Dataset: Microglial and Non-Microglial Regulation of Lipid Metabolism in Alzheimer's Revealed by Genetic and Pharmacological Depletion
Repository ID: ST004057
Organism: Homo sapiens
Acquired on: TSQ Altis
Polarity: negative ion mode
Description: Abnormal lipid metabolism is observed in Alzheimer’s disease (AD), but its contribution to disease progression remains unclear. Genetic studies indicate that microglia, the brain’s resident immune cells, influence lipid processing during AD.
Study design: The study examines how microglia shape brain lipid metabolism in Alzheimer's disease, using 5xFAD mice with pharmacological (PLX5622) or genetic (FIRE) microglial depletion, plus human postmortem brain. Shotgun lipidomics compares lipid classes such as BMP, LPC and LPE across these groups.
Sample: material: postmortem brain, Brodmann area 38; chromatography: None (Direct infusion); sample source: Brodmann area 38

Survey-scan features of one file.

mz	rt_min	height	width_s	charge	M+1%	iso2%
957.3	0.24	4.5e4	15	-	-	-
683.2	0.25	1.0e5	7	-	-	-
720.2	0.25	7.7e4	8	-	-	-
640.4	0.25	5.3e4	10	-	-	-
658.9	0.27	7.9e4	7	-	-	-
647.0	0.27	7.7e4	10	-	-	-
970.3	0.27	4.1e4	14	-	-	-
738.7	0.28	1.5e5	9	-	-	-
628.3	0.28	8.5e4	8	-	-	-
696.7	0.28	6.8e4	7	-	-	-
910.9	0.28	5.8e4	6	-	-	-
957.8	0.28	5.7e4	11	-	-	-
650.9	0.28	5.5e4	6	-	-	-
874.4	0.28	4.8e4	13	-	-	-
621.7	0.28	4.7e4	18	-	-	-
968.2	0.28	4.7e4	20	-	-	-
895.7	0.28	4.3e4	20	-	-	-
760.5	0.29	1.4e5	17	-	-	-
733.5	0.29	8.0e4	14	-	-	-
634.8	0.29	7.8e4	21	-	-	-
995.0	0.29	4.3e4	18	-	-	-
967.7	0.29	3.6e4	8	-	-	-
647.3	0.31	7.0e4	11	1	60	-
853.9	0.31	6.8e4	7	-	-	-
733.2	0.31	6.7e4	17	-	-	-
785.8	0.31	5.6e4	16	-	-	-
711.1	0.32	7.9e4	5	-	-	-
625.6	0.32	6.7e4	10	-	-	-
652.5	0.32	5.3e4	11	-	-	-
972.2	0.32	3.5e4	6	-	-	-
639.3	0.33	8.8e4	14	-	-	-
864.4	0.33	8.2e4	7	-	-	-
620.3	0.33	7.9e4	11	-	-	-
633.5	0.33	7.4e4	19	-	-	-
881.5	0.33	6.2e4	18	-	-	-
677.7	0.33	5.7e4	6	-	-	-
909.3	0.33	5.3e4	6	-	-	-
819.6	0.35	1.2e5	45	-	-	-
734.8	0.35	8.8e4	22	-	-	-
646.3	0.35	8.4e4	10	-	-	-
905.8	0.35	7.6e4	6	-	-	-
992.0	0.35	6.7e4	13	1	77	-
676.4	0.35	6.7e4	8	-	-	-
975.6	0.35	5.7e4	5	-	-	-
705.8	0.35	5.5e4	4	-	-	-
649.5	0.35	5.2e4	8	-	-	-
983.9	0.35	2.8e4	15	1	93	-
725.5	0.36	1.4e5	20	-	-	-
853.6	0.36	8.2e4	30	-	-	-
649.2	0.36	8.0e4	19	-	-	-
631.2	0.36	6.9e4	17	-	-	-
911.8	0.36	6.7e4	14	-	-	-
856.6	0.36	6.5e4	31	-	-	-
872.3	0.36	5.9e4	10	-	-	-
928.8	0.36	5.4e4	6	-	-	-
930.4	0.36	5.2e4	6	-	-	-
925.6	0.36	4.7e4	14	-	-	-
899.6	0.36	4.5e4	15	-	-	-
894.7	0.36	4.4e4	14	-	-	-
721.4	0.37	1.0e5	7	-	-	-
626.2	0.37	8.3e4	30	-	-	-
613.5	0.37	8.0e4	4	-	-	-
672.1	0.37	6.8e4	16	-	-	-
802.8	0.37	6.7e4	10	-	-	-
802.1	0.37	5.6e4	7	-	-	-
940.2	0.37	5.4e4	22	-	-	-
991.2	0.37	3.7e4	10	-	-	-
926.9	0.37	3.2e4	8	-	-	-
998.4	0.37	2.8e4	16	-	-	-
740.5	0.39	1.1e5	25	-	-	-
619.4	0.39	9.1e4	36	-	-	-
674.4	0.39	8.7e4	20	-	-	-
961.7	0.39	5.9e4	11	-	-	-
951.7	0.39	5.9e4	6	-	-	-
615.8	0.39	5.6e4	6	-	-	-
936.4	0.39	3.6e4	10	-	-	-
980.9	0.39	3.0e4	10	-	-	-
965.6	0.39	2.8e4	5	-	-	-
784.5	0.40	1.4e5	50	-	-	-
771.9	0.40	9.1e4	7	-	-	-
615.1	0.40	7.3e4	6	-	-	-
604.0	0.40	6.5e4	13	-	-	-
972.6	0.40	5.4e4	10	-	-	-
960.7	0.40	4.4e4	20	-	-	-
959.5	0.40	3.1e4	7	-	-	-
605.1	0.41	9.1e4	22	-	-	-
715.6	0.41	8.6e4	7	-	-	-
655.5	0.41	7.3e4	6	-	-	-
641.4	0.41	7.0e4	7	-	-	-
632.4	0.41	6.8e4	32	-	-	-
657.8	0.41	4.6e4	8	-	-	-
635.7	0.41	4.6e4	7	-	-	-
666.2	0.43	8.5e4	38	-	-	-
732.4	0.43	7.8e4	7	-	-	-
673.2	0.43	7.2e4	12	-	-	-
681.5	0.43	7.0e4	10	-	-	-
622.6	0.43	6.7e4	18	-	-	-
973.7	0.43	5.5e4	11	-	-	-
941.8	0.43	4.3e4	9	-	-	-
961.1	0.43	2.9e4	9	-	-	-
722.8	0.44	1.9e5	7	-	-	-
737.4	0.44	1.3e5	20	-	-	-
716.0	0.44	9.0e4	6	-	-	-
761.9	0.44	8.3e4	9	-	-	-
677.3	0.44	7.7e4	26	-	-	-
669.8	0.44	6.7e4	16	-	-	-
675.9	0.44	6.6e4	7	-	-	-
634.2	0.44	6.1e4	24	-	-	-
898.5	0.44	5.8e4	4	-	-	-
942.2	0.44	5.4e4	9	-	-	-
856.3	0.44	4.8e4	21	-	-	-
954.1	0.44	4.7e4	9	-	-	-
738.1	0.45	1.3e5	5	-	-	-
759.6	0.45	1.1e5	6	-	-	-
713.4	0.45	1.1e5	34	-	-	-
739.7	0.45	1.0e5	14	-	-	-
704.1	0.45	6.8e4	14	-	-	-
919.5	0.45	6.1e4	12	-	-	-
912.4	0.45	5.8e4	12	-	-	-
943.7	0.45	5.4e4	30	-	-	-
614.6	0.45	4.5e4	4	-	-	-
602.9	0.47	1.1e5	15	-	-	-
735.1	0.47	1.0e5	6	-	-	-
691.2	0.47	9.1e4	12	-	-	-
623.4	0.47	8.1e4	14	-	-	-
619.1	0.47	7.9e4	15	-	-	-
648.2	0.47	6.4e4	31	-	-	-
638.2	0.47	6.1e4	15	-	-	-
983.0	0.47	4.1e4	12	-	-	-
965.9	0.47	3.0e4	4	-	-	-
636.1	0.48	6.9e4	16	-	-	-
826.5	0.48	6.8e4	14	-	-	-
675.1	0.48	6.7e4	8	-	-	-
929.9	0.48	6.4e4	12	-	-	-
950.8	0.48	5.0e4	10	-	-	-
947.2	0.48	4.8e4	14	-	-	-
861.0	0.49	1.3e5	6	-	-	-
620.1	0.49	9.2e4	23	-	-	-
997.6	0.49	6.4e4	7	-	-	-
802.1	0.49	6.2e4	13	-	-	-
871.7	0.49	4.3e4	3	-	-	-
959.7	0.49	4.1e4	9	-	-	-
714.4	0.51	1.2e5	50	-	-	-
784.8	0.51	1.0e5	17	-	-	-
648.0	0.51	7.3e4	27	-	-	-
908.6	0.51	6.4e4	26	-	-	-
894.1	0.51	5.3e4	10	-	-	-
979.2	0.51	4.3e4	6	-	-	-
739.4	0.52	1.2e5	35	-	-	-
658.4	0.52	1.0e5	12	-	-	-
759.9	0.52	8.2e4	6	-	-	-
866.2	0.52	7.3e4	6	-	-	-
608.4	0.52	5.2e4	6	-	-	-
913.9	0.52	5.1e4	16	-	-	-
832.0	0.52	4.9e4	8	-	-	-
912.1	0.52	4.9e4	4	-	-	-
962.7	0.52	4.7e4	20	-	-	-
918.1	0.52	3.7e4	10	-	-	-
610.3	0.53	8.6e4	23	-	-	-
657.4	0.53	6.2e4	10	-	-	-
661.3	0.53	6.0e4	13	-	-	-
630.0	0.53	5.5e4	6	-	-	-
880.2	0.53	4.7e4	12	-	-	-
939.3	0.53	4.7e4	24	-	-	-
682.9	0.55	8.9e4	14	-	-	-
707.0	0.55	7.2e4	19	-	-	-
642.7	0.55	6.4e4	11	-	-	-
706.3	0.55	6.1e4	30	-	-	-
674.1	0.55	5.9e4	10	-	-	-
610.7	0.55	4.6e4	6	-	-	-
945.6	0.55	4.5e4	30	-	-	-
970.3	0.55	4.3e4	8	-	-	-
977.4	0.55	4.3e4	21	-	-	-
974.0	0.55	4.2e4	5	-	-	-
658.6	0.56	8.6e4	6	-	-	-
735.7	0.56	8.5e4	6	-	-	-
639.3	0.56	7.7e4	33	-	-	-
958.8	0.56	6.1e4	20	-	-	-
986.8	0.56	5.2e4	22	-	-	-
999.3	0.56	4.8e4	5	-	-	-
995.4	0.56	4.7e4	18	1	99	-
984.5	0.56	4.6e4	14	-	-	-
949.2	0.56	4.5e4	6	-	-	-
986.5	0.56	3.6e4	27	-	-	-
719.1	0.57	9.4e4	23	-	-	-
714.0	0.57	8.2e4	7	-	-	-
704.8	0.57	7.4e4	12	-	-	-
938.9	0.57	5.3e4	6	-	-	-
953.4	0.57	5.0e4	7	-	-	-
967.1	0.57	4.2e4	4	-	-	-
963.6	0.57	3.9e4	30	-	-	-
699.8	0.59	1.2e5	7	-	-	-
824.2	0.59	1.1e5	3	-	-	-
733.6	0.59	6.3e4	14	-	-	-
912.4	0.59	5.5e4	7	-	-	-
930.7	0.59	5.0e4	32	-	-	-
933.3	0.59	4.2e4	14	-	-	-
965.7	0.59	3.9e4	15	-	-	-
992.0	0.59	3.2e4	2	-	-	-
759.4	0.60	1.3e5	37	-	-	-
